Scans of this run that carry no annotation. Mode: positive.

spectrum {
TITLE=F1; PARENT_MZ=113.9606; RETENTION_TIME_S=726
90.9456 [561]
93.9511 [40]
99.9429 [47]
100.9193 [45]
100.9430 [222]
113.9621 [1000]
}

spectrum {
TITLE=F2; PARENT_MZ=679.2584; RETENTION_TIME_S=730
256.9345 [42]
337.0532 [53]
337.1041 [366]
338.1068 [178]
365.0952 [46]
365.1359 [1000]
366.1360 [181]
470.7801 [52]
561.9804 [49]
637.1992 [50]
}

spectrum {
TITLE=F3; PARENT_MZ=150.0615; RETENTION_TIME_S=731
95.0067 [52]
95.0475 [41]
96.9359 [43]
105.0323 [1000]
107.0342 [46]
122.0191 [40]
126.9675 [40]
138.9493 [43]
138.9841 [58]
150.0635 [544]
}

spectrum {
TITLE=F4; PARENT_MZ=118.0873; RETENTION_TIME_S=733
76.9335 [62]
115.0492 [91]
118.0862 [1000]
}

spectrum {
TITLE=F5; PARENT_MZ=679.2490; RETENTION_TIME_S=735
141.0845 [74]
337.1046 [515]
338.1082 [123]
344.9786 [49]
365.1360 [1000]
366.1411 [129]
367.1436 [70]
457.7360 [45]
463.2679 [66]
637.5007 [49]
}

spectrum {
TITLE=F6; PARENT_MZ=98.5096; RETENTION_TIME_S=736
77.9969 [78]
80.9709 [84]
87.0031 [1000]
88.0223 [91]
90.9286 [72]
96.0071 [825]
}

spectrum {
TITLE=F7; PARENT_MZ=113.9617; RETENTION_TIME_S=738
90.9468 [1000]
100.0256 [60]
100.9435 [76]
108.0113 [66]
108.9555 [72]
113.9624 [919]
}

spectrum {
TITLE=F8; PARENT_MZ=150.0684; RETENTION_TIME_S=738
105.0314 [1000]
106.0368 [98]
126.9547 [46]
131.9269 [36]
132.0013 [39]
134.0927 [32]
144.9822 [43]
}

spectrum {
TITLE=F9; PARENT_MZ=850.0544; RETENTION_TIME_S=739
246.9190 [99]
307.9818 [92]
431.9480 [86]
504.8238 [84]
655.9808 [163]
675.9806 [216]
719.2720 [84]
731.4806 [97]
807.9983 [1000]
850.0513 [382]
}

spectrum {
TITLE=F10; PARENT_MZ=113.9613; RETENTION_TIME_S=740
85.0747 [31]
87.0420 [23]
90.9456 [459]
97.0263 [39]
99.9418 [34]
100.9402 [106]
108.9572 [199]
113.9628 [1000]
}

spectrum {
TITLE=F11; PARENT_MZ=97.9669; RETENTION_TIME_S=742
77.9943 [134]
80.9781 [210]
86.0058 [780]
86.9891 [220]
87.0033 [371]
90.9185 [86]
96.0092 [1000]
}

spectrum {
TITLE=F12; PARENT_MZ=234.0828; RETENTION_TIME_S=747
83.0483 [124]
105.0496 [202]
114.9638 [112]
170.9177 [112]
181.9143 [118]
188.9264 [360]
211.9456 [708]
215.0215 [214]
215.9411 [180]
234.0802 [1000]
}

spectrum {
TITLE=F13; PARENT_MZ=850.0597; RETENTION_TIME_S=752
233.0800 [102]
246.9541 [127]
517.7925 [116]
647.3361 [104]
655.9750 [130]
660.6766 [119]
745.0243 [85]
808.0007 [1000]
808.9901 [203]
810.0187 [158]
}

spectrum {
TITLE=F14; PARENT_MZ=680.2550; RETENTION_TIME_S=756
307.1108 [40]
337.1041 [586]
338.1078 [126]
365.1367 [1000]
366.1376 [251]
367.1409 [54]
478.8333 [42]
540.7667 [44]
555.4222 [45]
571.5288 [45]
}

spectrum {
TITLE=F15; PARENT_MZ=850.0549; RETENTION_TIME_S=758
296.9803 [107]
324.9247 [113]
472.3749 [120]
523.9637 [127]
675.9915 [187]
807.9437 [183]
808.0056 [1000]
809.0108 [357]
810.0025 [133]
850.0491 [380]
}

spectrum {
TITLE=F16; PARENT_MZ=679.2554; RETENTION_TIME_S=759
233.0802 [37]
337.1033 [510]
338.1102 [116]
364.9541 [44]
365.1339 [1000]
366.1448 [130]
366.9908 [39]
367.1014 [40]
522.5405 [40]
600.3199 [40]
}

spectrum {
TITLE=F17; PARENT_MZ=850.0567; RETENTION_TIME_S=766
245.9346 [117]
324.3737 [78]
341.9073 [92]
543.9526 [78]
653.9852 [76]
695.9681 [81]
767.9387 [81]
808.0016 [1000]
808.9967 [159]
850.0510 [228]
}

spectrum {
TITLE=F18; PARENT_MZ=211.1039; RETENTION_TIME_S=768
105.0314 [545]
106.0341 [57]
125.0935 [45]
147.9431 [50]
149.0310 [38]
149.0583 [1000]
150.0625 [172]
172.9597 [62]
180.9102 [37]
197.0112 [37]
}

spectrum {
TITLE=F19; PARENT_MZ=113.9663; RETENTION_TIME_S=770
90.9463 [1000]
91.9430 [56]
100.9433 [212]
108.9567 [123]
}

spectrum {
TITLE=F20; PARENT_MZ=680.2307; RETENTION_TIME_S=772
337.1041 [602]
338.1048 [151]
365.1350 [1000]
365.1842 [62]
366.1401 [335]
466.7390 [62]
545.1425 [50]
582.9630 [57]
601.6093 [59]
609.2747 [50]
}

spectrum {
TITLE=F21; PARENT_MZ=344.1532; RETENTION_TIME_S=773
105.0321 [247]
106.0326 [31]
163.0747 [1000]
164.0763 [149]
165.0772 [51]
}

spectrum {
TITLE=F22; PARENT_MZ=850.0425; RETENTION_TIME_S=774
249.9107 [122]
299.9379 [99]
339.9390 [97]
359.9478 [102]
517.7328 [122]
675.9827 [273]
716.7377 [97]
807.9007 [110]
808.0021 [1000]
808.9994 [282]
}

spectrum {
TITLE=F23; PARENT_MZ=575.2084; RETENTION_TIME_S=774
261.1082 [544]
337.1040 [542]
338.1110 [187]
365.1330 [1000]
366.1404 [192]
367.1253 [91]
389.7510 [81]
485.5564 [66]
489.9030 [73]
503.7912 [101]
}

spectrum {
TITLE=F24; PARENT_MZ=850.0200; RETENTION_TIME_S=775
175.9849 [148]
190.0070 [89]
431.9502 [81]
436.7771 [84]
507.9924 [98]
523.9578 [98]
563.9568 [170]
591.7457 [109]
808.0052 [1000]
809.0001 [251]
}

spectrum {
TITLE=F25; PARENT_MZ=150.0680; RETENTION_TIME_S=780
80.9907 [58]
99.0024 [58]
105.0027 [66]
105.0327 [1000]
106.0366 [134]
124.9605 [61]
126.9697 [92]
}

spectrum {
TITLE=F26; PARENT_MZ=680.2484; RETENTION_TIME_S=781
126.0523 [31]
337.1033 [386]
338.1045 [59]
365.1368 [1000]
366.1392 [125]
549.9620 [33]
628.4575 [30]
637.0844 [30]
}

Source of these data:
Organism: Homo sapiens
Acquired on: maXis
Sample: material: feces
Dataset: Danone fermentation study
MassIVE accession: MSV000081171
